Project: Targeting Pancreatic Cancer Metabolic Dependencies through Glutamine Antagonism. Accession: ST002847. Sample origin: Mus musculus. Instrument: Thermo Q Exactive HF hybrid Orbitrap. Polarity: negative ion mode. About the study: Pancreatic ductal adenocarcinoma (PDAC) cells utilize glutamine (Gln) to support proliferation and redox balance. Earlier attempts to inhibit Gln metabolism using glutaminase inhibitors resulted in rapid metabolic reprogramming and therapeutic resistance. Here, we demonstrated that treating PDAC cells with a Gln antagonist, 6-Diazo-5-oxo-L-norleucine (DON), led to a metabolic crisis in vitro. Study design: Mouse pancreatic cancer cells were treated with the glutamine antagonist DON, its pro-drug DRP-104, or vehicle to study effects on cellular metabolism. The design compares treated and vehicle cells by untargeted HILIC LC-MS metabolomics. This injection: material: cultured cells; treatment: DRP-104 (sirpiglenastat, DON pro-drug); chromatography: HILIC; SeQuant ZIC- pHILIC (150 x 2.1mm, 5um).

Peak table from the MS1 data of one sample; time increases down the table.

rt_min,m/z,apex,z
2.88,282.098,4.1e4,-
2.88,166.093,4.1e4,-
2.88,187.133,3.1e4,-
2.88,528.293,2.9e4,-
2.88,196.024,2.8e4,-
2.90,168.049,5.3e4,-
2.90,166.015,5.1e4,-
2.90,249.032,4.4e4,-
2.90,167.037,3.5e4,-
2.90,143.914,3.4e4,-
2.90,395.256,2.8e4,-
2.92,149.008,9.0e4,-
2.92,166.040,7.0e4,-
2.92,283.154,4.1e4,-
2.92,500.277,4.1e4,-
2.94,173.024,9.5e4,-
2.94,452.277,6.0e4,-
2.94,554.308,4.0e4,-
2.94,299.149,3.8e4,-
2.94,315.174,3.4e4,-
2.94,585.359,3.2e4,-
2.96,163.112,5.4e4,-
2.96,270.025,3.6e4,-
2.98,409.235,9.8e4,-
2.98,253.107,3.5e4,-
3.00,542.345,7.0e4,-
3.02,353.232,2.0e5,1
3.05,89.042,1.3e5,-
3.05,438.298,4.9e4,-
3.07,199.097,1.3e5,1
3.07,227.128,2.7e4,-
3.09,285.134,5.5e4,-
3.11,168.049,4.9e4,-
3.13,225.007,7.2e4,-
3.15,109.039,1.3e5,-
3.15,92.024,7.2e4,-
3.15,134.864,5.7e4,-
3.15,83.024,5.4e4,-
3.15,91.029,5.1e4,-
3.15,121.051,4.2e4,-
3.15,237.113,2.8e4,-
3.19,410.146,1.5e5,1
3.19,195.029,5.8e4,-
3.21,134.864,1.2e5,-
3.24,228.160,6.4e4,-
3.24,369.227,4.9e4,-
3.24,165.040,3.0e4,-
3.24,121.940,3.0e4,-
3.26,171.102,7.5e4,-
3.26,193.099,6.9e4,-
3.26,127.896,6.3e4,-
3.26,121.917,5.1e4,-
3.26,188.038,3.6e4,-
3.26,239.092,2.7e4,-
3.26,78.027,2.7e4,-
3.26,257.139,2.6e4,-
3.29,461.142,1.1e5,-
3.29,310.119,9.7e4,-
3.29,797.299,7.9e4,-
3.29,207.011,7.0e4,-
3.29,167.019,6.8e4,-
3.29,244.108,6.1e4,-
3.29,157.086,5.9e4,-
3.29,287.149,5.5e4,-
3.29,370.140,5.2e4,-
3.29,183.102,5.1e4,-
3.29,269.102,4.1e4,-
3.29,116.049,4.0e4,-
3.29,273.134,3.5e4,-
3.29,341.159,3.4e4,-
3.29,193.061,3.4e4,-
3.29,255.123,3.3e4,-
3.29,315.144,3.0e4,-
3.29,229.107,2.9e4,-
3.29,243.123,2.7e4,-
3.29,283.118,2.7e4,-
3.29,487.667,2.6e4,-
3.31,155.070,1.3e5,-
3.31,107.035,1.2e5,-
3.31,182.045,6.0e4,-
3.31,271.118,5.8e4,-
3.31,121.919,5.8e4,-
3.31,135.074,5.3e4,-
3.31,214.144,5.0e4,-
3.31,241.107,4.9e4,-
3.31,143.914,4.8e4,-
3.31,202.108,4.4e4,-
3.31,215.092,4.3e4,-
3.31,227.092,4.3e4,-
3.31,281.175,4.3e4,-
3.31,236.092,4.3e4,-
3.31,201.076,4.3e4,-
3.31,257.102,4.2e4,-
3.31,213.076,4.2e4,-
3.31,337.905,4.1e4,-
3.31,243.087,3.8e4,-
3.31,187.097,3.6e4,-
3.31,165.055,3.3e4,-
3.31,241.144,3.1e4,-
3.31,301.165,3.0e4,-
3.31,217.107,2.9e4,-
3.31,216.108,2.9e4,-
3.31,348.101,2.8e4,-
3.31,498.071,2.8e4,-
3.31,225.076,2.7e4,-
3.31,255.087,2.7e4,-
3.35,116.927,1.9e5,-
3.35,311.185,1.1e5,1
3.35,166.093,6.4e4,-
3.35,166.015,6.4e4,-
3.35,277.122,5.3e4,-
3.35,91.005,5.0e4,-
3.35,400.093,3.6e4,-
3.35,303.144,2.9e4,-
3.37,185.081,4.3e4,-
3.37,121.942,3.6e4,-
3.37,78.017,3.6e4,-
3.37,78.029,3.0e4,-
3.41,93.033,6.5e4,-
3.41,307.264,2.7e4,-
3.43,121.921,4.0e4,-
3.43,213.963,3.9e4,-
3.43,78.018,3.4e4,-
3.43,78.041,3.2e4,-
3.45,121.920,4.1e4,-
3.45,121.898,3.8e4,-
3.45,121.943,3.6e4,-
3.45,78.040,3.4e4,-
3.45,229.935,3.1e4,-
3.47,68.984,9.1e4,-
3.47,166.014,6.4e4,-
3.53,111.007,2.6e4,-
3.58,131.070,7.6e4,-
3.60,150.001,1.2e5,1
3.60,134.864,1.0e5,-
3.60,121.028,4.2e4,-
3.60,93.018,4.0e4,-
3.62,149.000,6.5e4,-
3.65,93.000,1.3e5,-
3.65,94.996,3.9e4,-
3.67,93.017,8.5e4,-
3.67,166.091,6.7e4,-
3.67,214.832,3.5e4,-
3.69,92.020,1.3e5,-
3.69,121.898,4.9e4,-
3.69,241.119,4.5e4,-
3.69,78.017,4.1e4,-
3.69,78.040,3.6e4,-
3.72,136.862,5.0e4,-
3.72,128.035,2.9e4,-
3.72,808.596,2.7e4,-
3.72,180.033,2.6e4,-
3.74,91.037,1.1e5,-
3.74,78.018,7.7e4,-
3.74,121.942,7.1e4,-
3.74,166.484,6.5e4,-
3.74,165.474,6.2e4,-
3.74,140.070,4.3e4,-
3.74,165.515,3.3e4,-
3.74,752.558,3.0e4,1
3.77,91.005,1.1e5,-
3.77,78.041,6.8e4,-
3.77,78.029,6.1e4,-
3.77,744.552,4.6e4,-
3.77,173.044,3.0e4,-
3.77,78.006,2.7e4,-
3.77,121.876,2.7e4,-
3.77,179.055,2.6e4,-
3.79,91.036,8.5e4,-
3.79,78.041,6.8e4,-
3.79,121.945,6.8e4,-
3.79,78.019,5.9e4,-
3.79,487.675,3.5e4,-
3.79,121.938,3.3e4,-
3.79,78.038,3.3e4,-
3.79,121.901,3.2e4,-
3.79,164.970,3.1e4,-
3.79,114.901,2.7e4,-
3.79,121.965,2.7e4,-
3.82,121.920,1.0e5,-
3.82,91.006,7.5e4,-
3.82,121.897,6.6e4,-
3.82,78.017,6.6e4,-
3.82,170.019,6.4e4,-
3.82,700.527,6.3e4,1
3.82,78.039,5.9e4,-
3.82,78.029,5.8e4,-
3.82,121.943,5.3e4,-
3.82,121.941,5.3e4,-
3.82,166.442,4.7e4,-
3.82,165.516,4.6e4,-
3.82,78.041,4.4e4,-
3.82,78.051,3.2e4,-
3.82,94.963,2.9e4,-
3.82,121.965,2.9e4,-
3.82,165.328,2.9e4,-
3.82,78.005,2.7e4,-
3.84,169.969,9.4e4,-
3.84,121.921,8.3e4,-
3.84,121.944,7.2e4,-
